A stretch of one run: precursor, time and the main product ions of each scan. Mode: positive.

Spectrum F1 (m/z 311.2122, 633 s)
95.099 = 125
111.062 = 93
134.059 = 68
139.091 = 96
150.100 = 125
153.081 = 96
163.136 = 78
165.081 = 75
181.080 = 94
209.152 = 999
221.154 = 76
237.153 = 146
237.192 = 68
309.378 = 105

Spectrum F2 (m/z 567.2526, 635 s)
124.108 = 304
139.132 = 280
211.173 = 301
293.238 = 277
297.216 = 501
325.172 = 292
355.992 = 298
367.169 = 289
400.199 = 370
417.313 = 298
466.261 = 295
477.290 = 999
478.296 = 495
525.325 = 489

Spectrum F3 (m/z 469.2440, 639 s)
161.160 = 509
165.060 = 601
169.049 = 427
193.189 = 417
196.204 = 460
201.130 = 495
236.101 = 412
237.201 = 427
246.102 = 999
253.125 = 441
254.161 = 412
276.119 = 446
321.178 = 587
353.167 = 471

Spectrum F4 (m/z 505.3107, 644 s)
102.071 = 102
143.104 = 500
152.136 = 165
188.103 = 102
199.123 = 102
211.178 = 999
239.176 = 99
294.232 = 398
295.227 = 118
312.241 = 162
485.387 = 102
487.335 = 237
503.350 = 100
503.379 = 115

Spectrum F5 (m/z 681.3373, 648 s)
115.099 = 189
181.075 = 193
193.126 = 293
197.116 = 240
286.184 = 187
288.212 = 190
545.351 = 352
591.381 = 999
592.409 = 190
635.377 = 333
636.375 = 246
678.544 = 205
679.110 = 201
679.568 = 262

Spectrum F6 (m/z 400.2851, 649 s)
119.102 = 44
127.096 = 51
134.082 = 197
146.120 = 53
150.079 = 999
151.080 = 133
159.142 = 52
176.142 = 46
188.134 = 90
190.119 = 50
364.287 = 478
365.294 = 86
382.296 = 172
383.306 = 68

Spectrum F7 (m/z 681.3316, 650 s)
337.282 = 301
339.204 = 250
351.190 = 248
353.347 = 280
355.129 = 275
367.266 = 470
503.159 = 287
545.358 = 449
589.357 = 250
591.371 = 875
592.375 = 248
635.367 = 999
679.410 = 271
679.566 = 551

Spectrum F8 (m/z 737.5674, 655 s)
111.133 = 515
133.116 = 878
142.969 = 488
164.047 = 586
294.095 = 448
340.307 = 492
362.187 = 492
381.361 = 524
382.254 = 457
416.236 = 492
438.299 = 457
506.269 = 439
636.388 = 457
735.606 = 999

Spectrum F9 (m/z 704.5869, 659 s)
109.119 = 79
121.120 = 101
149.155 = 74
155.040 = 64
197.020 = 52
294.328 = 65
325.248 = 85
334.208 = 72
369.285 = 64
388.310 = 55
405.328 = 59
563.597 = 999
564.596 = 290
565.603 = 121

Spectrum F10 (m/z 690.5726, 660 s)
95.101 = 98
135.137 = 147
280.309 = 129
282.325 = 92
325.249 = 190
359.175 = 84
367.182 = 92
494.169 = 92
498.229 = 98
549.580 = 999
550.577 = 543
551.589 = 328
552.607 = 148
687.455 = 108

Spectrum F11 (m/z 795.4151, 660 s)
136.083 = 602
281.200 = 529
325.254 = 695
371.228 = 935
381.251 = 759
403.144 = 519
441.314 = 646
493.282 = 504
562.838 = 490
659.461 = 783
694.376 = 534
705.449 = 999
706.455 = 524
749.443 = 774

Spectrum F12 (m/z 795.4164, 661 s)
141.121 = 379
155.087 = 426
323.137 = 391
323.208 = 445
328.173 = 507
359.156 = 449
372.186 = 399
372.823 = 418
408.242 = 453
703.449 = 565
705.459 = 999
706.451 = 736
706.495 = 387
749.464 = 527

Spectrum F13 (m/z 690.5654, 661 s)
95.103 = 82
126.160 = 65
233.154 = 74
248.096 = 62
284.140 = 95
307.167 = 66
311.271 = 81
325.253 = 78
395.246 = 72
396.338 = 59
549.576 = 999
550.582 = 236
551.586 = 343
552.592 = 70

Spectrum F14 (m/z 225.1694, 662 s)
95.063 = 102
95.100 = 188
108.076 = 66
109.083 = 65
137.065 = 62
152.132 = 48
165.154 = 999
166.156 = 185
166.193 = 52
167.177 = 83
178.999 = 48
179.164 = 71
186.125 = 47
212.138 = 55

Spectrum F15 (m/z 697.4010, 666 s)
178.025 = 431
224.205 = 464
337.301 = 469
351.270 = 999
352.269 = 419
407.252 = 585
436.290 = 456
453.418 = 452
535.569 = 481
552.589 = 460
597.396 = 489
695.363 = 688
695.420 = 580
695.533 = 738

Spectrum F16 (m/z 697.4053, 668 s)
166.092 = 875
210.078 = 558
268.167 = 599
298.181 = 681
302.345 = 605
311.346 = 552
320.290 = 576
355.196 = 840
381.250 = 999
397.184 = 658
409.287 = 776
558.538 = 558
573.560 = 558
695.407 = 717

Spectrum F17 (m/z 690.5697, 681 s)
137.155 = 63
211.123 = 101
225.253 = 55
239.279 = 84
294.333 = 77
313.325 = 60
321.283 = 72
331.178 = 72
377.339 = 52
547.565 = 78
549.580 = 999
550.578 = 357
551.588 = 144
552.590 = 81

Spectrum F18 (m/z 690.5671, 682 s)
95.102 = 50
137.154 = 60
197.134 = 38
225.254 = 43
237.261 = 46
239.278 = 140
243.085 = 50
254.285 = 80
285.295 = 55
391.344 = 58
549.577 = 999
550.582 = 363
551.586 = 149
552.586 = 54

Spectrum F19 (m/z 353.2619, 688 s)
140.132 = 109
147.113 = 325
149.162 = 99
159.116 = 117
173.108 = 127
173.134 = 131
175.114 = 999
176.118 = 164
183.126 = 299
185.137 = 99
189.133 = 270
291.190 = 124
308.187 = 107
309.191 = 114

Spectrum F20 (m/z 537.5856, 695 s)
175.101 = 48
223.094 = 47
254.288 = 50
281.340 = 229
282.324 = 999
283.330 = 276
284.340 = 142
285.065 = 58
285.094 = 51
299.107 = 38
299.355 = 106
311.345 = 65
461.349 = 55
485.393 = 48

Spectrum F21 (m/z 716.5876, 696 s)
95.100 = 91
111.135 = 92
121.119 = 144
184.199 = 69
237.261 = 98
265.301 = 105
280.308 = 107
282.345 = 94
403.416 = 70
572.564 = 68
575.599 = 999
576.599 = 396
577.617 = 428
578.615 = 219

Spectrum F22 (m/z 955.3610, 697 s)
103.089 = 96
112.101 = 55
137.081 = 80
147.123 = 67
295.269 = 55
381.347 = 58
382.218 = 52
405.357 = 56
429.165 = 53
554.095 = 999
555.105 = 239
571.322 = 52
686.196 = 114
952.587 = 69

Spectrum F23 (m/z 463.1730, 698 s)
207.066 = 143
223.099 = 440
224.100 = 69
225.079 = 901
226.080 = 223
227.059 = 139
281.098 = 215
283.084 = 180
284.078 = 70
285.058 = 72
299.112 = 999
300.112 = 331
301.109 = 136
355.131 = 123

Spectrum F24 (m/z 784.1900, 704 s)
117.114 = 547
165.085 = 552
169.107 = 605
179.136 = 638
184.105 = 643
229.147 = 670
265.148 = 696
269.190 = 552
286.209 = 999
309.181 = 574
339.149 = 542
469.361 = 563
554.097 = 632
583.141 = 616

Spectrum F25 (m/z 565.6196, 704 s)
265.195 = 57
281.343 = 153
282.326 = 826
283.325 = 114
292.090 = 60
299.352 = 130
300.360 = 82
309.378 = 116
310.361 = 999
311.368 = 252
312.369 = 58
327.390 = 175
562.487 = 107
563.442 = 56

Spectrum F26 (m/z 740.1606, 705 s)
112.141 = 266
125.075 = 371
164.034 = 313
179.133 = 227
185.105 = 449
209.109 = 290
242.177 = 999
261.153 = 205
261.184 = 225
575.593 = 227
597.588 = 262
736.609 = 270
737.624 = 244
738.638 = 246

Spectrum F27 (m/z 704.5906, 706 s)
123.098 = 84
135.137 = 79
223.099 = 122
225.076 = 70
294.326 = 88
299.121 = 131
325.327 = 74
355.123 = 131
356.128 = 87
359.082 = 85
371.158 = 63
563.592 = 999
564.601 = 415
565.590 = 77

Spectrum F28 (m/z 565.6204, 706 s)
179.106 = 49
281.339 = 151
282.324 = 872
283.329 = 196
287.206 = 54
299.354 = 98
309.381 = 214
310.360 = 999
311.374 = 117
327.390 = 214
328.397 = 103
562.501 = 81
563.439 = 52
563.486 = 55

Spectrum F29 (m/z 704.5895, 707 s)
95.101 = 84
123.133 = 74
167.082 = 64
223.092 = 82
285.052 = 63
294.322 = 115
299.102 = 78
303.063 = 70
343.050 = 79
355.128 = 94
356.132 = 76
563.596 = 999
564.595 = 423
565.614 = 93

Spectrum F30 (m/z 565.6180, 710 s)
212.124 = 57
267.109 = 39
281.198 = 41
281.340 = 182
282.326 = 999
283.331 = 351
299.356 = 201
309.374 = 56
310.359 = 892
311.364 = 163
312.366 = 67
327.392 = 220
328.391 = 58
562.459 = 61

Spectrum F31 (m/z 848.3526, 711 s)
223.101 = 141
285.057 = 199
299.111 = 439
355.128 = 999
356.133 = 373
357.127 = 107
359.086 = 305
360.087 = 150
371.162 = 275
372.155 = 127
373.163 = 134
429.161 = 273
430.159 = 109
445.194 = 188

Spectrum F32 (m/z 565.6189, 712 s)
281.341 = 239
282.324 = 660
283.326 = 189
284.334 = 120
299.355 = 128
309.375 = 126
310.310 = 39
310.362 = 999
311.364 = 201
312.372 = 75
315.071 = 43
327.388 = 155
477.296 = 45
562.473 = 55

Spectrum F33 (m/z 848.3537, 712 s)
223.101 = 209
225.080 = 140
285.058 = 153
299.111 = 281
300.113 = 166
355.127 = 999
356.131 = 209
357.126 = 116
359.088 = 232
360.092 = 126
371.163 = 273
372.158 = 162
373.148 = 122
429.162 = 196

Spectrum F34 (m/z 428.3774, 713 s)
95.050 = 721
96.109 = 765
97.121 = 664
109.118 = 771
111.097 = 632
133.124 = 588
151.132 = 999
179.170 = 904
189.193 = 759
227.136 = 607
228.157 = 651
323.161 = 607
351.348 = 658
382.342 = 632

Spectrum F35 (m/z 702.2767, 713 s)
223.099 = 360
299.108 = 333
301.115 = 126
355.129 = 948
356.127 = 353
357.127 = 203
359.087 = 545
360.088 = 123
371.160 = 579
373.161 = 219
429.159 = 377
445.194 = 121
563.593 = 999
564.602 = 213

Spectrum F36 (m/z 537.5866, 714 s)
181.113 = 71
267.159 = 67
281.339 = 185
282.322 = 999
283.075 = 124
283.330 = 361
284.335 = 149
285.097 = 69
299.115 = 95
299.350 = 136
310.354 = 69
356.128 = 85
461.337 = 144
535.458 = 100

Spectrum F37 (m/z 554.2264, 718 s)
223.099 = 804
224.099 = 240
225.077 = 395
285.055 = 425
286.066 = 157
299.108 = 883
301.105 = 210
303.065 = 188
355.128 = 999
356.129 = 235
357.121 = 189
359.080 = 161
371.162 = 184
551.731 = 209

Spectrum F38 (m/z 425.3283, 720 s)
121.087 = 999
132.065 = 621
171.040 = 926
173.171 = 932
179.171 = 768
217.140 = 633
223.129 = 914
237.148 = 865
292.133 = 627
303.069 = 713
315.164 = 987
319.353 = 633
382.247 = 700
382.319 = 627

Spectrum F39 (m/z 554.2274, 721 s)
223.100 = 738
224.101 = 126
225.081 = 782
226.080 = 135
267.043 = 128
285.056 = 514
299.111 = 694
300.111 = 179
301.108 = 161
303.068 = 150
355.127 = 999
356.126 = 308
357.127 = 145
371.160 = 164

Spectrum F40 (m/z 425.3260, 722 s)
123.134 = 920
126.085 = 521
137.030 = 547
149.049 = 526
171.043 = 631
193.119 = 605
221.185 = 584
229.202 = 600
294.218 = 563
333.180 = 999
352.173 = 558
381.232 = 526
422.360 = 547
423.183 = 768

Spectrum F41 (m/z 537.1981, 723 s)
223.098 = 153
225.081 = 163
267.041 = 92
281.338 = 284
282.326 = 999
283.327 = 303
285.059 = 172
287.051 = 91
299.112 = 393
299.356 = 111
301.082 = 93
301.102 = 94
355.128 = 455
356.125 = 107

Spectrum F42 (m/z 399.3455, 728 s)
113.078 = 234
156.165 = 234
169.041 = 263
181.090 = 268
211.132 = 239
217.146 = 252
239.180 = 250
283.135 = 239
336.278 = 999
337.283 = 457
341.316 = 236
382.235 = 250
397.239 = 274
397.393 = 440

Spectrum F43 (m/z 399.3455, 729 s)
132.119 = 532
156.158 = 398
163.168 = 313
164.132 = 338
169.075 = 319
191.170 = 310
212.127 = 382
282.182 = 313
282.212 = 354
285.139 = 319
291.224 = 485
311.334 = 310
323.203 = 310
336.283 = 999

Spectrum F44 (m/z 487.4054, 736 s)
103.076 = 749
123.134 = 567
133.010 = 597
135.137 = 591
141.108 = 585
197.107 = 518
198.003 = 567
209.131 = 670
223.051 = 524
243.246 = 622
339.202 = 597
384.243 = 695
444.429 = 999
445.429 = 530

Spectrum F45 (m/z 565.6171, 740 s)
111.141 = 79
160.012 = 67
187.175 = 86
193.121 = 70
281.345 = 182
282.327 = 862
283.336 = 186
299.353 = 200
309.376 = 117
310.362 = 999
311.366 = 425
327.388 = 510
357.209 = 147
563.463 = 100

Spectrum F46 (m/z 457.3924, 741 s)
178.096 = 767
181.080 = 990
193.088 = 999
207.052 = 856
213.037 = 758
264.138 = 794
309.138 = 928
313.223 = 812
369.277 = 785
372.200 = 812
396.221 = 830
439.340 = 776
441.131 = 767
455.355 = 794

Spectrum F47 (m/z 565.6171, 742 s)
159.139 = 70
281.331 = 80
281.352 = 118
282.325 = 999
283.323 = 236
299.354 = 231
309.382 = 68
310.362 = 853
311.363 = 451
327.391 = 91
328.393 = 72
335.246 = 67
336.246 = 68
563.447 = 81

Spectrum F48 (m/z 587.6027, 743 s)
101.086 = 530
112.913 = 793
122.087 = 485
123.064 = 608
132.990 = 630
133.112 = 999
145.127 = 497
183.181 = 536
217.193 = 513
255.248 = 480
315.239 = 675
327.241 = 581
396.916 = 491
435.166 = 536

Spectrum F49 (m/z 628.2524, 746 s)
167.081 = 106
223.100 = 599
225.080 = 372
267.042 = 111
285.054 = 418
299.110 = 661
300.109 = 187
303.070 = 148
355.128 = 999
356.130 = 313
357.129 = 217
359.086 = 264
360.086 = 106
371.162 = 224

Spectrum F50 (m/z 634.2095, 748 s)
223.100 = 799
224.101 = 395
225.098 = 459
269.036 = 305
285.051 = 338
287.050 = 429
299.115 = 269
300.105 = 769
301.114 = 359
356.131 = 294
357.129 = 999
358.126 = 571
361.096 = 350
374.161 = 271

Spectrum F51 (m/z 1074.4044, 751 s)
223.098 = 170
285.055 = 127
299.108 = 439
300.112 = 156
355.126 = 999
356.127 = 427
357.126 = 205
359.086 = 310
360.088 = 195
371.161 = 610
372.165 = 243
373.151 = 191
429.158 = 386
445.191 = 231

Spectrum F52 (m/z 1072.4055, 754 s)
223.100 = 169
299.111 = 432
355.127 = 999
356.129 = 339
357.126 = 173
359.087 = 329
360.089 = 109
371.161 = 568
372.160 = 191
373.150 = 136
429.156 = 404
430.160 = 188
445.192 = 222
446.189 = 120

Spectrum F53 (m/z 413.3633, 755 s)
112.128 = 646
151.100 = 684
159.144 = 653
166.109 = 699
174.996 = 745
196.089 = 761
222.137 = 669
262.104 = 768
267.166 = 753
307.248 = 730
315.186 = 646
368.282 = 999
395.159 = 592
395.365 = 669

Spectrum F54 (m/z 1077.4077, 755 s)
223.099 = 191
299.112 = 382
300.108 = 180
355.127 = 999
356.127 = 618
357.127 = 549
359.086 = 349
371.162 = 534
372.163 = 338
373.156 = 388
429.158 = 416
430.159 = 261
431.159 = 208
445.192 = 239

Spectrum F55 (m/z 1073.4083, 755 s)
223.099 = 127
285.054 = 137
299.109 = 361
355.127 = 999
356.128 = 337
357.123 = 233
359.088 = 345
360.086 = 122
371.161 = 522
372.160 = 173
373.150 = 138
429.158 = 380
430.157 = 191
445.193 = 244

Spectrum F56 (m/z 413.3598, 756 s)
113.081 = 551
114.076 = 420
115.127 = 485
123.137 = 523
181.124 = 723
195.155 = 485
209.116 = 999
251.167 = 411
255.159 = 770
265.304 = 546
320.247 = 411
352.266 = 392
368.318 = 406
388.757 = 397

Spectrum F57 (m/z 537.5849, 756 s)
95.102 = 32
281.341 = 135
282.324 = 999
283.327 = 250
284.072 = 33
299.354 = 123
300.361 = 40
310.354 = 38
355.116 = 36
392.280 = 31
461.355 = 50

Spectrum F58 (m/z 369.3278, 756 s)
123.065 = 885
151.075 = 749
166.116 = 712
167.093 = 719
195.097 = 537
211.142 = 681
229.038 = 810
233.109 = 560
237.148 = 583
254.238 = 560
279.219 = 999
284.161 = 643
310.202 = 643
367.290 = 673

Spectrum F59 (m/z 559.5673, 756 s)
121.079 = 769
124.109 = 777
133.009 = 745
157.050 = 745
193.113 = 936
223.155 = 785
225.212 = 865
257.095 = 761
263.089 = 761
347.343 = 713
369.357 = 737
391.227 = 785
542.367 = 920
557.502 = 999

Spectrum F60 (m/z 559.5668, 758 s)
111.060 = 706
148.109 = 608
158.989 = 691
195.130 = 804
198.053 = 623
209.110 = 698
219.243 = 631
331.158 = 999
373.254 = 593
401.272 = 586
472.484 = 593
510.282 = 751
557.493 = 653
557.584 = 796

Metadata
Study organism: Colostethus panamansis
MS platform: maXis
Sample: setting: ventral skin; medium: R2A broth; extract: ethyl acetate
Study: 3D molecular cartography of the Panamanian rocket frog Colostethus panamansis (Dendrobatidae)
Keywords: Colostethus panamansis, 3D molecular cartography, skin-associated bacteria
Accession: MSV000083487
